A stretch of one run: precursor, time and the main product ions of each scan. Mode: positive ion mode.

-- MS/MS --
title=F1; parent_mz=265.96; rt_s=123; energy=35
249.07 | 100

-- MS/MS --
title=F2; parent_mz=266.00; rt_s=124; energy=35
249.04 | 100

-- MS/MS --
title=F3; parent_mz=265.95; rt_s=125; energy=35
249.11 | 100

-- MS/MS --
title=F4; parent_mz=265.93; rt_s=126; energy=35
249.08 | 100

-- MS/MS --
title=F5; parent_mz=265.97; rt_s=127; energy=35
249.02 | 100

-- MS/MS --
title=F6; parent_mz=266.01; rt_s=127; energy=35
249.04 | 100

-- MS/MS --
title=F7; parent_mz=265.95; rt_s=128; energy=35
249.10 | 100

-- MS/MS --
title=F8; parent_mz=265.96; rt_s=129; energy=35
249.06 | 100

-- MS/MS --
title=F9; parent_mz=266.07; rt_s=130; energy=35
249.01 | 100

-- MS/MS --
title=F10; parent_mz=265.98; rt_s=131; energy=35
249.06 | 100

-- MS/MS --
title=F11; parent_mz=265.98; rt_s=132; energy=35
249.05 | 100

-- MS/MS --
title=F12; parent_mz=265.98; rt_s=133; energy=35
249.15 | 100

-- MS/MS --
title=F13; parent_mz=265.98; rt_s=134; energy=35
249.07 | 100

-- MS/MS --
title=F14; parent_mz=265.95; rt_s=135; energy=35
249.10 | 100

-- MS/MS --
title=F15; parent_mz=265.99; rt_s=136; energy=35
249.15 | 100

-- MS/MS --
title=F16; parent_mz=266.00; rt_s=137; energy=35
249.02 | 100

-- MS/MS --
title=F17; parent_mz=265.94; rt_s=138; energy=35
249.06 | 100

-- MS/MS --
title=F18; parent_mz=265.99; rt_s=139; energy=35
249.06 | 100

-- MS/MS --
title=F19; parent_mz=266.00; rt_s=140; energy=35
249.07 | 100

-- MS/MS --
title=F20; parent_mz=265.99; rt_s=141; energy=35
249.07 | 100

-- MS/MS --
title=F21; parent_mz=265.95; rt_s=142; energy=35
249.03 | 100

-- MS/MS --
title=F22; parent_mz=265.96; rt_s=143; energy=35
249.04 | 100

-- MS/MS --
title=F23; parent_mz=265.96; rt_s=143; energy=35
249.03 | 100

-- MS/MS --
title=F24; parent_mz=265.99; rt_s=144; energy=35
249.09 | 100

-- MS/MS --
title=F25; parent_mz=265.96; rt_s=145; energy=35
249.15 | 100

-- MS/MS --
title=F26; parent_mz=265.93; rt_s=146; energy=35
249.01 | 100

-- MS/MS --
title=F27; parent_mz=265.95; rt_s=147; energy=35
249.05 | 100

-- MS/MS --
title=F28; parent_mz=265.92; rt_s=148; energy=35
249.03 | 100

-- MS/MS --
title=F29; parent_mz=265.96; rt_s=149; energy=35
249.03 | 100

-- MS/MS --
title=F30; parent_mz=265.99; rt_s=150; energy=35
249.06 | 100

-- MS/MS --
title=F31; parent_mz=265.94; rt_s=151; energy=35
249.08 | 100

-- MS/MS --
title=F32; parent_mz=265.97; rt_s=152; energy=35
249.04 | 100

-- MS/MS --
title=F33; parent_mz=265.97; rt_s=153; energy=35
249.03 | 100

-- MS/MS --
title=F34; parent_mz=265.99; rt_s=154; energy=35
249.06 | 100

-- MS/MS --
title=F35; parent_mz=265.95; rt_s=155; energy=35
249.03 | 100

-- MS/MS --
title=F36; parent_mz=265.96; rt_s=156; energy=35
249.01 | 100

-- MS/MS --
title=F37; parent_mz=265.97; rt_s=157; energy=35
249.08 | 100

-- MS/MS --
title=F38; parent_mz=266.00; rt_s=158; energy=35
249.03 | 100

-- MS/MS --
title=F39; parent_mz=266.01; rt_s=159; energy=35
249.06 | 100

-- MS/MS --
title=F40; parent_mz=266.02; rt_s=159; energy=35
248.54 | 7
249.15 | 100

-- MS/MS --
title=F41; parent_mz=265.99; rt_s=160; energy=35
249.03 | 100

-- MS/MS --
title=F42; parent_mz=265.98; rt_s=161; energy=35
249.04 | 100

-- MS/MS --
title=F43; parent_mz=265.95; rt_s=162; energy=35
249.12 | 100

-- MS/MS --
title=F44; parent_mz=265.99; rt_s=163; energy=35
249.07 | 100

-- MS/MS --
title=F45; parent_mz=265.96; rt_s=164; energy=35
249.03 | 100

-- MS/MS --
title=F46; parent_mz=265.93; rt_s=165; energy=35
249.03 | 100

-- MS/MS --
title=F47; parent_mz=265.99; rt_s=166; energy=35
249.01 | 100

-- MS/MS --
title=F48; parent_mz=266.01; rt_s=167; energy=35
249.18 | 100

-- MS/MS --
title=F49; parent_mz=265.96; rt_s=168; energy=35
249.04 | 100

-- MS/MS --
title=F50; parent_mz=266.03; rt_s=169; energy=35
249.07 | 100

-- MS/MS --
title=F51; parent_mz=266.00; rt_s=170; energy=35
249.04 | 100

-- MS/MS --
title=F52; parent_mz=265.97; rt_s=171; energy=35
249.03 | 100

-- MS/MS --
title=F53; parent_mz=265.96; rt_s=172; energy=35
249.07 | 100

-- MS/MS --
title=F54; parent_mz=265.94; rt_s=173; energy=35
249.04 | 100

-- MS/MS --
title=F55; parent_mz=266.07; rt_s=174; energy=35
249.04 | 100

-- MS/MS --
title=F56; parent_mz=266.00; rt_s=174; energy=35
249.04 | 100

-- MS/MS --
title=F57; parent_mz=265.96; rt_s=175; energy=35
249.06 | 100

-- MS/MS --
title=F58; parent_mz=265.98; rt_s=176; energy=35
249.06 | 100

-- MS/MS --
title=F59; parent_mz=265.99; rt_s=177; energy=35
249.12 | 100

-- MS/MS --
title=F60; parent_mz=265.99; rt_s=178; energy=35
249.04 | 100

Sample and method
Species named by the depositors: Lotus japonicus
MS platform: LTQ-FT (Thermo Fisher Scientific)
Sample: tissue: stem; ecotype: MG-20; organism: Lotus japonicus
Title: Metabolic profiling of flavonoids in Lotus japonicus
